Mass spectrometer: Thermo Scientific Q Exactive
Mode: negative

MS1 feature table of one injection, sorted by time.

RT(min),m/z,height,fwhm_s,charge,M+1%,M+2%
6.90,83.049,5.3e4,32,-,-,-
6.90,355.056,5.0e4,6,-,-,-
6.90,664.117,4.1e4,10,-,-,-
6.90,148.053,2.7e4,16,-,-,-
6.91,273.053,1.6e5,7,-,-,-
6.91,207.081,8.5e4,8,-,-,-
6.91,128.939,2.7e4,70,-,-,-
6.92,123.947,8.9e4,16,-,-,-
6.92,119.026,5.5e4,7,-,-,-
6.92,113.989,2.6e4,107,-,-,-
6.93,152.919,4.9e4,54,-,-,-
6.94,224.803,2.3e5,54,-,-,-
6.94,205.072,1.2e5,46,-,-,-
6.94,236.879,7.9e4,53,-,-,-
6.94,125.945,7.5e4,13,-,-,-
6.95,173.956,2.7e5,79,-,-,-
6.95,123.858,8.8e4,15,-,-,-
6.95,178.815,5.9e4,48,-,-,-
6.97,124.905,9.9e4,117,-,-,-
6.98,245.845,8.4e4,43,-,-,-
6.99,150.921,1.2e5,52,-,-,-
6.99,228.798,3.6e4,50,-,-,-
7.00,238.877,6.7e4,55,-,-,-
7.00,189.077,5.3e4,45,-,-,-
7.00,249.840,3.0e4,48,-,-,-
7.01,122.025,5.5e4,16,-,-,-
7.02,320.092,2.1e5,11,1,14,-
7.02,296.051,8.6e4,15,-,-,-
7.02,247.843,8.4e4,43,-,-,-
7.02,404.104,5.6e4,17,-,-,-
7.02,164.042,2.9e4,69,-,-,-
7.04,125.855,6.5e4,15,-,-,-
7.04,83.001,4.6e4,13,-,-,-
7.06,347.103,2.2e5,13,-,-,-
7.06,144.066,1.6e5,7,-,-,-
7.07,170.046,6.4e4,8,-,-,-
7.07,267.066,2.9e4,7,-,-,-
7.09,129.019,2.5e5,64,-,-,-
7.11,141.071,2.0e5,5,-,-,-
7.15,326.187,2.8e4,51,-,-,-
7.16,341.109,2.3e5,17,1,14,-
7.16,117.060,6.7e4,5,-,-,-
7.16,125.945,6.4e4,6,-,-,-
7.16,143.035,4.5e4,100,-,-,-
7.16,483.133,4.0e4,16,-,-,-
7.17,122.025,9.2e4,40,-,-,-
7.17,83.050,4.4e4,18,-,-,-
7.17,132.966,2.9e4,5,-,-,-
7.19,166.014,2.0e5,28,-,-,-
7.19,193.035,1.9e5,13,-,-,-
7.19,99.009,1.3e5,11,-,-,-
7.20,125.946,5.4e4,5,-,-,-
7.21,212.093,9.0e4,7,-,-,-
7.21,271.228,3.7e4,92,-,-,-
7.23,180.059,3.4e4,18,-,-,-
7.24,179.038,1.4e5,14,-,-,-
7.24,784.149,2.9e4,8,-,-,-
7.25,161.045,3.1e5,49,-,-,-
7.25,96.977,2.7e4,9,-,-,-
7.30,141.035,2.9e4,18,-,-,-
7.31,226.801,1.1e5,53,-,-,-
7.31,100.986,2.6e4,21,-,-,-
7.32,167.851,7.5e4,106,-,-,-
7.32,96.977,2.7e4,2,-,-,-
7.33,123.858,9.6e4,10,-,-,-
7.33,125.854,7.2e4,10,-,-,-
7.35,225.796,1.8e5,40,-,-,-
7.36,96.977,2.8e4,5,-,-,-
7.37,221.800,3.2e5,42,-,-,-
7.37,124.899,3.4e4,121,-,-,-
7.38,148.052,6.2e4,8,-,-,-
7.39,83.001,4.6e4,4,-,-,-
7.39,227.794,3.9e4,42,-,-,-
7.39,83.050,3.5e4,8,-,-,-
7.40,123.947,9.9e4,7,-,-,-
7.40,125.945,7.7e4,10,-,-,-
7.40,178.880,2.6e4,18,-,-,-
7.41,134.866,2.2e5,32,-,-,-
7.41,96.977,2.6e4,11,-,-,-
7.43,216.830,9.1e4,21,-,-,-
7.43,171.848,3.5e4,104,-,-,-
7.43,366.990,2.7e4,35,-,-,-
7.44,212.835,3.1e5,43,-,-,-
7.44,215.838,2.8e5,117,-,-,-
7.44,169.849,9.9e4,108,-,-,-
7.44,182.009,5.1e4,11,-,-,-
7.45,214.833,2.8e5,45,-,-,-
7.45,288.120,1.5e5,10,1,12,-
7.45,168.028,1.3e5,13,-,-,-
7.45,132.965,9.3e4,4,-,-,-
7.45,250.031,8.4e4,13,-,-,-
7.48,181.135,4.5e4,106,-,-,-
7.48,228.049,4.1e4,16,-,-,-
7.49,102.056,2.8e5,13,1,10,-
7.50,217.836,1.2e5,120,-,-,-
7.50,125.855,8.0e4,14,-,-,-
7.50,231.023,2.6e4,8,-,-,-
7.51,123.858,9.6e4,7,-,-,-
7.53,140.963,3.2e5,5,-,-,-
7.53,117.010,4.7e4,7,-,-,-
7.53,206.058,3.3e4,10,-,-,-
7.54,99.028,3.7e4,20,-,-,-
7.54,120.987,3.1e4,92,-,-,-
7.55,305.904,7.2e4,11,-,-,-
7.55,664.117,5.5e4,9,-,-,-
7.55,173.057,3.6e4,14,-,-,-
7.56,100.031,4.0e4,10,-,-,-
7.57,241.108,3.8e4,53,-,-,-
7.58,141.071,3.2e5,4,-,-,-
7.58,133.063,2.2e5,7,-,-,-
7.58,413.123,3.8e4,9,-,-,-
7.59,321.087,1.5e5,18,-,-,-
7.59,306.249,8.3e4,5,-,-,-
7.59,117.010,8.1e4,4,-,-,-
7.60,132.966,3.1e5,5,1,8,-
7.60,125.855,4.9e4,8,-,-,-
7.60,105.960,4.2e4,120,-,-,-
7.60,413.170,3.5e4,18,-,-,-
7.60,125.950,2.8e4,28,-,-,-
7.61,123.858,6.6e4,7,-,-,-
7.61,83.001,4.2e4,8,-,-,-
7.61,613.160,3.8e4,10,-,-,-
7.61,120.987,2.6e4,7,-,-,-
7.62,71.013,2.4e5,17,-,-,-
7.62,272.089,1.8e5,11,-,-,-
7.62,72.993,1.4e5,13,-,-,-
7.62,635.142,5.3e4,11,-,-,-
7.62,288.066,4.5e4,13,-,-,-
7.62,159.011,3.6e4,12,-,-,-
7.62,335.171,3.1e4,44,-,-,-
7.62,196.073,2.8e4,114,-,-,-
7.62,258.921,2.7e4,40,-,-,-
7.63,179.038,1.5e5,40,-,-,-
7.63,236.988,1.5e5,10,-,-,-
7.63,90.028,5.5e4,34,-,-,-
7.63,279.035,5.5e4,10,-,-,-
7.63,344.032,3.5e4,19,-,-,-
7.63,350.040,1.9e5,22,1,12,-
7.63,304.061,9.8e4,14,-,-,-
7.63,410.061,9.3e4,20,-,-,-
7.63,118.014,8.3e4,14,-,-,-
7.63,372.022,6.0e4,22,-,-,-
7.63,679.106,5.5e4,11,-,-,-
7.63,307.075,5.4e4,14,-,-,-
7.63,657.124,4.7e4,10,-,-,-
7.63,330.054,4.1e4,14,-,-,-
7.63,235.991,3.6e4,11,-,-,-
7.63,305.045,3.3e4,14,-,-,-
7.63,224.068,3.2e4,14,-,-,-
7.63,227.129,2.9e4,51,-,-,-
7.64,140.964,2.7e5,5,-,-,-
7.64,74.024,1.2e5,2,-,-,-
7.64,331.176,2.7e4,137,-,-,-
7.64,254.078,2.6e4,13,-,-,-
7.65,95.952,7.9e4,20,-,-,-
7.66,79.957,1.2e5,30,-,-,-
7.66,432.043,7.3e4,26,-,-,-
7.66,307.074,7.1e4,13,-,-,-
7.66,156.998,6.7e4,114,-,-,-
7.67,329.062,8.7e4,18,-,-,-
7.67,306.247,6.3e4,16,-,-,-
7.67,305.056,2.7e4,15,-,-,-
7.68,111.947,3.1e4,29,-,-,-
7.68,83.050,3.1e4,15,-,-,-
7.69,353.149,2.8e4,26,-,-,-
7.71,122.033,1.9e5,184,-,-,-
7.71,410.563,6.1e4,11,2,50,-
7.71,403.555,4.3e4,9,-,-,-
7.73,140.963,3.2e5,11,1,5,-
7.73,83.001,4.9e4,14,-,-,-
7.74,347.171,2.7e4,95,-,-,-
7.75,141.070,3.2e5,14,-,-,-
7.77,140.963,3.0e5,7,-,-,-
7.77,88.040,8.1e4,41,-,-,-
7.78,100.004,7.0e4,36,-,-,-
7.78,125.945,5.7e4,5,-,-,-
7.79,305.906,3.0e4,6,-,-,-
7.80,267.065,3.2e4,7,-,-,-
7.83,132.966,1.5e5,11,-,-,-
7.86,306.249,2.6e4,13,-,-,-
7.88,141.071,3.1e5,9,-,-,-
7.88,123.947,8.0e4,8,-,-,-
7.88,125.945,6.3e4,41,-,-,-
7.91,123.858,7.9e4,23,-,-,-
7.94,141.071,3.0e5,10,-,-,-
7.94,160.061,1.3e5,13,-,-,-
7.98,182.921,2.5e4,10,-,-,-
8.00,141.071,2.9e5,4,-,-,-
8.03,140.963,3.1e5,5,1,5,-
8.03,217.108,4.1e4,7,-,-,-
8.03,394.135,3.8e4,7,-,-,-
8.05,159.869,6.0e4,45,-,-,-
8.05,430.390,3.5e4,103,-,-,-
8.06,328.984,4.8e4,63,-,-,-
8.06,176.984,4.1e4,144,-,-,-
8.08,141.071,2.9e5,5,-,-,-
8.08,182.922,3.9e4,8,-,-,-
8.09,125.946,4.9e4,13,-,-,-
8.09,123.989,2.7e4,169,-,-,-
8.14,162.960,4.3e4,41,-,-,-
8.14,144.975,2.7e4,57,-,-,-
8.16,168.066,2.7e4,39,-,-,-
8.17,273.134,5.5e4,88,-,-,-
8.17,217.108,5.0e4,58,-,-,-
8.18,223.798,2.1e5,43,-,-,-
8.18,242.176,9.5e4,123,-,-,-
8.18,270.942,5.9e4,55,-,-,-
8.18,345.015,3.1e4,39,-,-,-
8.18,227.794,2.8e4,49,-,-,-
8.19,221.800,2.1e5,47,-,-,-
8.19,83.049,5.7e4,37,-,-,-
8.19,247.119,2.9e4,67,-,-,-
8.20,179.038,1.5e5,12,-,-,-
8.21,157.872,1.3e5,50,-,-,-
8.21,225.796,1.2e5,43,-,-,-
8.21,352.945,3.5e4,18,-,-,-
8.21,310.935,3.4e4,38,-,-,-
8.21,175.036,3.3e4,6,-,-,-
8.22,173.956,2.8e5,56,-,-,-
8.22,83.001,5.4e4,27,-,-,-
8.24,204.970,1.4e5,93,-,-,-
8.24,228.932,3.3e4,50,-,-,-
8.25,125.855,6.5e4,12,-,-,-
8.26,156.998,6.2e4,3,-,-,-
8.26,83.049,5.3e4,9,-,-,-
8.27,219.562,4.7e4,6,-,-,-
8.27,84.022,3.6e4,115,-,-,-
8.27,275.114,3.3e4,124,-,-,-
8.28,206.058,6.8e4,5,-,-,-
8.28,413.124,6.7e4,5,-,-,-
8.28,302.533,5.7e4,7,-,-,-
8.29,185.045,2.6e4,120,-,-,-
8.30,382.550,2.4e5,7,-,-,-
8.30,606.074,1.4e5,7,1,21,-
8.30,403.555,1.3e5,6,2,27,-
8.30,253.086,2.6e4,9,-,-,-
8.31,179.038,1.6e5,13,-,-,-
8.31,304.115,1.1e5,7,-,-,-
8.31,289.129,4.4e4,96,-,-,-
8.32,123.947,6.7e4,16,-,-,-
8.32,125.946,5.2e4,16,-,-,-
8.32,383.052,4.4e4,7,-,-,-
8.32,283.028,2.9e4,54,-,-,-
8.32,141.036,2.8e4,8,-,-,-
8.32,132.966,2.6e4,8,-,-,-
8.33,236.879,6.1e4,49,-,-,-
8.34,238.877,5.8e4,50,-,-,-
8.34,155.065,2.8e4,48,-,-,-
8.34,387.026,2.6e4,75,-,-,-
8.35,203.930,2.8e4,41,-,-,-
8.37,245.845,6.1e4,43,-,-,-
8.37,172.961,3.3e4,50,-,-,-
8.38,224.803,2.1e5,47,-,-,-
8.38,247.843,6.5e4,42,-,-,-
8.38,138.860,3.7e4,49,-,-,-
8.38,178.815,3.4e4,37,-,-,-
8.39,141.071,2.9e5,5,-,-,-
8.39,200.945,1.6e5,7,-,-,-
8.39,226.801,1.1e5,49,-,-,-
8.39,282.948,6.7e4,7,-,-,-
8.39,182.922,6.1e4,26,-,-,-
8.39,97.959,2.8e4,9,-,-,-
8.39,159.887,2.6e4,55,-,-,-
8.40,106.041,1.0e5,100,-,-,-
8.40,105.955,1.0e5,55,-,-,-
8.40,178.963,9.5e4,7,-,-,-
8.40,118.942,5.1e4,8,-,-,-
8.40,179.919,2.9e4,43,-,-,-
8.40,148.950,2.6e4,46,-,-,-
8.41,136.863,2.0e5,43,-,-,-
8.41,98.956,1.5e5,7,-,-,-
8.41,136.862,6.3e4,44,-,-,-
8.41,98.964,3.1e4,6,-,-,-
8.41,216.909,2.9e4,5,-,-,-
8.42,134.866,2.4e5,56,-,-,-
8.42,151.026,5.9e4,50,-,-,-
8.42,228.799,3.1e4,38,-,-,-
8.42,276.931,3.0e4,43,-,-,-
8.42,184.919,2.6e4,30,-,-,-
8.43,180.923,1.8e5,32,-,-,-
8.43,123.858,8.5e4,27,-,-,-
8.43,125.854,5.8e4,13,-,-,-
8.43,83.001,5.7e4,38,-,-,-
8.43,120.987,3.0e4,37,-,-,-
8.45,83.050,3.0e4,4,-,-,-
8.46,110.985,1.4e5,10,-,-,-
8.46,156.912,3.4e4,27,-,-,-
8.47,103.957,2.2e5,57,-,-,-
8.47,141.072,1.7e5,2,-,-,-
8.47,189.052,3.4e4,8,-,-,-
8.48,270.003,1.5e5,54,1,10,37
8.50,141.070,3.2e5,4,1,5,-
8.50,100.986,2.9e4,53,-,-,-
8.51,92.025,5.1e4,72,-,-,-
8.52,141.071,3.0e5,5,1,5,-
8.55,140.963,3.2e5,2,-,-,-
8.58,179.038,1.6e5,5,-,-,-
8.58,383.548,4.3e4,7,-,-,-
8.59,428.059,4.7e4,5,-,-,-
8.60,383.052,2.6e5,5,-,-,-
8.60,299.006,8.6e4,52,-,-,-
8.60,766.107,5.0e4,7,-,-,-
8.60,393.541,4.6e4,7,-,-,-
8.61,219.562,6.8e4,5,-,-,-
8.61,440.132,3.1e4,6,-,-,-
8.62,123.947,5.2e4,9,-,-,-
8.63,302.533,9.3e4,6,-,-,-
8.64,628.056,5.9e4,6,-,-,-
8.65,171.006,2.7e5,8,1,10,10
8.67,179.038,1.5e5,5,-,-,-
8.67,182.922,2.7e4,12,-,-,-
8.68,125.945,4.0e4,19,-,-,-
8.71,203.056,7.1e4,58,-,-,-
8.71,135.021,5.4e4,15,-,-,-
8.71,217.072,5.4e4,10,-,-,-
8.71,175.025,4.7e4,12,-,-,-
8.71,744.104,4.4e4,10,-,-,-
8.74,540.053,1.3e5,10,1,17,-
8.74,684.083,2.7e4,10,-,-,-
8.74,120.020,2.7e4,92,-,-,-
8.75,141.035,2.6e4,22,-,-,-
8.78,141.071,3.1e5,5,-,-,-
8.78,219.007,3.1e4,52,-,-,-
8.80,140.963,2.9e5,4,-,-,-
8.83,218.006,1.5e5,53,-,-,-
8.83,100.926,5.6e4,32,-,-,-
8.83,83.049,4.6e4,26,-,-,-
8.83,121.072,3.0e4,26,-,-,-
8.83,97.931,2.8e4,33,-,-,-
8.83,381.009,2.6e4,54,-,-,-
8.84,141.071,2.8e5,4,-,-,-
8.84,220.996,5.0e4,50,-,-,-
8.84,118.927,4.8e4,22,-,-,-
8.85,161.936,4.1e4,16,-,-,-
8.85,337.001,3.8e4,13,-,-,-
8.85,156.944,3.7e4,15,-,-,-
8.86,140.963,2.8e5,6,-,-,-
8.86,159.939,1.8e5,20,-,-,-
8.86,323.028,8.9e4,9,-,-,-
8.86,83.001,4.6e4,11,-,-,-
8.86,144.916,4.5e4,23,-,-,-
8.86,142.925,3.8e4,16,-,-,-
8.86,123.858,2.9e4,11,-,-,-
8.87,613.140,7.6e4,6,1,21,-
8.88,148.906,1.1e5,9,-,-,-
8.89,141.071,2.9e5,11,-,-,-
8.89,175.015,3.8e4,4,-,-,-
8.89,83.001,3.6e4,5,-,-,-
8.90,179.038,1.6e5,22,-,-,-
8.90,256.996,4.1e4,55,-,-,-
8.90,181.014,2.8e4,40,-,-,-
8.91,187.905,3.2e4,21,-,-,-
8.92,174.992,2.7e5,58,-,-,-
8.92,221.060,3.7e4,20,-,-,-
8.92,587.029,3.1e4,11,-,-,-
8.92,182.922,2.7e4,15,-,-,-
8.94,571.068,2.7e5,6,1,10,4
8.94,565.047,2.4e5,7,1,24,11
8.94,568.058,1.0e5,6,1,33,-
8.94,132.982,4.6e4,48,-,-,-
8.94,593.049,3.9e4,5,-,-,-
8.94,570.064,3.4e4,5,-,-,-
9.01,165.019,2.3e5,13,-,-,-
9.03,173.045,1.2e5,187,-,-,-
9.04,141.071,1.8e5,6,-,-,-
9.04,140.964,1.4e5,7,-,-,-
9.04,205.072,1.3e5,12,-,-,-
9.06,161.045,2.5e5,12,1,8,-
9.06,198.954,7.2e4,42,-,-,-
9.06,280.957,4.8e4,42,-,-,-
9.06,215.056,3.3e4,20,-,-,-
9.08,129.019,2.3e5,40,-,-,-
9.09,98.972,2.3e5,10,-,-,-
9.09,189.040,7.2e4,27,-,-,-
9.09,156.997,5.6e4,16,-,-,-
9.09,297.107,4.4e4,7,-,-,-
9.10,131.035,2.2e5,11,-,-,-
9.10,96.976,2.2e5,29,-,-,-
9.11,304.061,5.2e4,6,-,-,-
9.11,83.050,3.4e4,10,-,-,-
9.12,141.071,1.6e5,3,-,-,-
9.12,191.056,8.7e4,15,-,-,-
9.13,148.906,6.4e4,106,-,-,-
9.14,140.963,1.9e5,4,-,-,-
9.14,340.924,2.9e4,40,-,-,-
9.15,122.033,1.7e5,4,-,-,-
9.16,177.040,6.5e4,19,-,-,-
9.17,123.027,3.7e4,25,-,-,-
9.17,157.014,2.6e4,15,-,-,-
9.19,175.025,1.1e5,18,-,-,-
9.21,169.985,2.3e5,8,-,-,-
9.21,205.035,7.6e4,12,-,-,-
9.21,83.001,3.0e4,3,-,-,-
9.22,166.975,2.2e5,7,1,10,9
9.22,179.038,1.7e5,13,-,-,-
9.22,448.004,6.0e4,13,-,-,-
9.22,168.043,3.1e4,13,-,-,-
9.25,242.873,3.0e4,13,-,-,-
9.25,161.894,2.8e4,18,-,-,-
9.26,158.893,2.7e4,14,-,-,-
